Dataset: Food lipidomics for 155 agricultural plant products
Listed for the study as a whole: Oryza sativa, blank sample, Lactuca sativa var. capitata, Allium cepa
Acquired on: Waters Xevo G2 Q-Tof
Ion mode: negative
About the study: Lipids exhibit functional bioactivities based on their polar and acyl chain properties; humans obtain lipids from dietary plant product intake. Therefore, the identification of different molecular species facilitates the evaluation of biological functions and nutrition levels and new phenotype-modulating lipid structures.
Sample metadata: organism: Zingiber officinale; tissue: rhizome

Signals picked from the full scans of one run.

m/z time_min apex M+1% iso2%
107.023 0.19 2.6e2 - -
255.822 0.19 4.0e2 - -
109.037 0.19 2.2e2 - -
318.722 0.19 2.1e2 - -
122.029 0.19 2.1e2 - -
263.888 0.19 3.2e2 - -
210.945 0.19 2.9e2 - -
123.053 0.19 1.8e2 - -
322.713 0.20 3.7e2 - -
320.718 0.20 5.5e2 - -
303.936 0.20 2.4e2 - -
210.953 0.21 3.9e2 - -
341.046 0.21 2.2e2 - -
324.716 0.21 1.9e2 - -
305.935 0.21 1.7e2 - -
137.008 0.22 1.7e2 - -
865.190 0.24 2.8e2 - -
145.063 0.25 6.8e2 - -
143.036 0.25 5.8e2 - -
180.065 0.25 2.8e2 - -
191.070 0.29 7.9e2 - -
418.153 0.29 7.2e2 - -
325.146 0.29 2.3e2 - -
385.124 0.32 4.7e2 - -
235.096 0.36 5.4e2 - -
183.101 0.36 2.4e2 - -
310.114 0.39 3.8e2 - -
497.176 0.39 1.6e2 - -
206.970 0.42 6.5e2 - -
281.173 0.45 7.4e2 - -
539.270 0.45 4.3e2 - -
189.055 0.48 7.4e2 - -
581.269 0.48 7.2e2 - -
119.047 0.48 5.5e2 - -
307.154 0.48 5.4e2 - -
209.155 0.48 4.8e2 - -
387.267 0.51 8.6e2 - -
187.939 0.51 8.1e2 - -
331.165 0.51 6.8e2 - -
621.317 0.51 5.5e2 - -
555.253 0.51 5.5e2 - -
641.294 0.51 5.4e2 - -
735.240 0.51 5.3e2 - -
971.445 0.51 5.0e2 - -
429.235 0.51 4.9e2 - -
677.322 0.51 4.0e2 - -
260.134 0.51 4.0e2 - -
231.932 0.51 3.1e2 - -
274.119 0.55 8.2e2 - -
173.062 0.55 6.3e2 - -
413.244 0.55 4.4e2 - -
483.305 0.57 7.8e2 - -
717.331 0.57 5.3e2 - -
221.840 0.57 4.2e2 - -
456.010 0.57 3.6e2 - -
134.039 0.58 5.1e2 - -
309.206 0.58 4.8e2 - -
404.242 0.60 6.0e2 - -
687.313 0.60 4.9e2 - -
307.188 0.60 4.6e2 - -
162.842 0.60 2.9e2 - -
256.955 0.60 2.8e2 - -
583.280 0.61 3.6e2 - -
132.867 0.61 2.2e2 - -
337.198 0.62 5.7e2 - -
109.041 0.64 4.5e2 - -
305.175 0.64 4.4e2 - -
767.367 0.64 2.4e2 - -
206.973 0.64 2.2e2 - -
454.089 0.64 1.9e2 - -
275.123 0.64 1.9e2 - -
219.848 0.65 5.7e2 - -
436.260 0.65 5.4e2 - -
431.174 0.65 5.2e2 - -
498.027 0.65 4.8e2 - -
261.149 0.65 4.4e2 - -
798.255 0.66 8.4e2 - -
560.271 0.66 4.9e2 - -
178.975 0.66 3.2e2 - -
459.280 0.66 1.9e2 - -
155.106 0.67 5.9e2 - -
434.067 0.67 3.1e2 - -
557.048 0.67 2.2e2 - -
775.365 0.67 2.1e2 - -
221.843 0.68 7.3e2 - -
796.247 0.68 7.2e2 - -
690.328 0.68 5.1e2 - -
446.268 0.68 3.3e2 - -
404.250 0.68 8.3e2 - -
475.252 0.68 3.7e2 - -
333.171 0.68 3.6e2 - -
144.878 0.68 2.6e2 - -
799.271 0.68 2.1e2 - -
433.260 0.68 1.9e2 - -
750.348 0.68 1.6e2 - -
556.035 0.69 6.6e2 - -
187.862 0.69 4.1e2 - -
500.021 0.69 3.6e2 - -
390.227 0.69 3.2e2 - -
329.238 0.69 3.0e2 - -
